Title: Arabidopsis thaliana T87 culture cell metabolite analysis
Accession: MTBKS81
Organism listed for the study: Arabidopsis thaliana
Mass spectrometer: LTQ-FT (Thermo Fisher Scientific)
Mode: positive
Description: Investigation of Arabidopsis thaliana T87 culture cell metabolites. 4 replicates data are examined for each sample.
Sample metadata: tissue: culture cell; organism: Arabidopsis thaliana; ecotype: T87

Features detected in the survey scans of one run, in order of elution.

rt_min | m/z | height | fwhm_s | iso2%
44.62 | 249.206 | 2.8e4 | 87 | -
44.62 | 391.285 | 6.3e3 | 55 | -
44.62 | 728.524 | 5.9e3 | 8 | -
44.65 | 596.311 | 7.8e3 | 12 | -
44.65 | 705.527 | 5.4e3 | 17 | -
44.67 | 579.285 | 9.9e3 | 12 | -
44.67 | 709.479 | 9.3e3 | 24 | -
44.67 | 701.373 | 4.2e3 | 13 | -
44.68 | 619.286 | 1.0e4 | 7 | -
44.70 | 601.266 | 4.9e3 | 8 | -
44.72 | 597.304 | 1.8e4 | 15 | -
44.72 | 696.417 | 4.8e3 | 10 | -
44.72 | 733.478 | 4.6e3 | 7 | -
44.72 | 224.185 | 3.4e3 | 8 | -
44.73 | 614.331 | 7.2e3 | 12 | -
44.76 | 207.159 | 3.2e3 | 15 | -
44.78 | 271.188 | 3.4e4 | 71 | -
44.78 | 252.217 | 5.9e3 | 9 | -
44.81 | 679.391 | 3.4e3 | 6 | -
44.86 | 657.396 | 4.6e3 | 9 | -
44.88 | 336.209 | 5.5e3 | 12 | -
44.88 | 593.277 | 2.3e3 | 6 | -
44.90 | 506.333 | 1.4e4 | 12 | -
44.90 | 252.217 | 5.9e3 | 10 | -
44.90 | 336.205 | 2.0e3 | 9 | -
44.91 | 655.391 | 5.1e4 | 12 | -
44.91 | 294.264 | 2.8e4 | 94 | -
44.91 | 489.306 | 9.2e3 | 11 | -
44.91 | 272.191 | 5.2e3 | 16 | -
44.91 | 223.479 | 4.0e3 | 8 | -
44.93 | 637.381 | 1.3e4 | 13 | -
44.93 | 511.288 | 1.3e4 | 11 | -
44.93 | 493.338 | 7.5e3 | 13 | -
44.93 | 338.687 | 4.6e3 | 7 | -
44.94 | 338.686 | 5.2e3 | 8 | -
44.98 | 739.343 | 5.1e3 | 7 | -
44.99 | 249.207 | 1.5e4 | 7 | -
44.99 | 267.235 | 3.8e3 | 38 | -
45.01 | 460.270 | 4.3e4 | 14 | -
45.01 | 437.194 | 2.9e4 | 14 | -
45.01 | 432.238 | 1.9e4 | 12 | -
45.01 | 415.212 | 1.5e4 | 12 | -
45.01 | 851.398 | 9.5e3 | 9 | -
45.01 | 460.261 | 6.4e3 | 14 | -
45.01 | 223.479 | 3.4e3 | 10 | -
45.02 | 230.135 | 2.6e3 | 8 | -
45.05 | 867.373 | 1.6e4 | 8 | -
45.05 | 453.168 | 9.2e3 | 12 | -
45.05 | 438.197 | 8.2e3 | 13 | -
45.07 | 437.186 | 4.2e3 | 18 | -
45.07 | 207.159 | 3.8e3 | 29 | -
45.09 | 252.217 | 7.1e3 | 9 | -
45.10 | 730.540 | 6.7e3 | 10 | -
45.10 | 252.216 | 5.1e3 | 10 | -
45.12 | 728.523 | 5.1e3 | 18 | -
45.12 | 229.141 | 3.7e3 | 14 | -
45.13 | 294.264 | 2.2e4 | 5 | -
45.15 | 473.265 | 5.3e3 | 10 | -
45.15 | 731.460 | 3.4e3 | 8 | -
45.15 | 735.495 | 3.3e3 | 16 | -
45.17 | 682.324 | 1.2e4 | 9 | -
45.17 | 710.483 | 5.1e3 | 12 | -
45.17 | 576.411 | 5.0e3 | 30 | -
45.18 | 461.273 | 6.4e3 | 4 | -
45.18 | 266.236 | 2.0e3 | 7 | -
45.20 | 686.485 | 8.2e3 | 16 | -
45.20 | 620.438 | 4.3e3 | 9 | -
45.23 | 272.191 | 6.3e3 | 15 | -
45.27 | 685.462 | 2.9e3 | 7 | -
45.30 | 687.477 | 3.6e3 | 10 | -
45.31 | 252.217 | 7.0e3 | 15 | -
45.33 | 579.284 | 8.0e3 | 15 | -
45.33 | 601.266 | 5.9e3 | 16 | -
45.36 | 712.501 | 5.8e3 | 15 | -
45.36 | 271.190 | 3.3e3 | 7 | -
45.38 | 596.311 | 6.8e3 | 13 | -
45.39 | 295.267 | 6.1e3 | 36 | -
45.39 | 229.141 | 5.0e3 | 14 | -
45.39 | 769.487 | 4.7e3 | 13 | -
45.39 | 765.536 | 3.1e3 | 10 | -
45.41 | 333.283 | 8.0e3 | 12 | -
45.42 | 448.364 | 7.5e3 | 15 | -
45.42 | 664.464 | 5.8e3 | 6 | -
45.42 | 708.490 | 5.4e3 | 23 | -
45.44 | 360.311 | 4.2e4 | 15 | -
45.44 | 405.341 | 1.1e4 | 17 | -
45.44 | 332.275 | 8.8e3 | 9 | -
45.44 | 620.438 | 4.9e3 | 10 | -
45.46 | 338.234 | 2.5e3 | 6 | -
45.49 | 337.239 | 3.7e3 | 10 | -
45.51 | 223.479 | 5.2e3 | 14 | -
45.51 | 252.216 | 5.0e3 | 10 | -
45.51 | 576.412 | 4.1e3 | 7 | -
45.51 | 224.185 | 3.8e3 | 9 | -
45.51 | 714.516 | 3.5e3 | 8 | -
45.51 | 202.167 | 2.8e3 | 7 | -
45.52 | 703.511 | 6.4e3 | 18 | -
45.52 | 202.169 | 3.0e3 | 8 | -
45.54 | 404.338 | 4.9e4 | 13 | -
45.54 | 376.306 | 2.8e4 | 12 | -
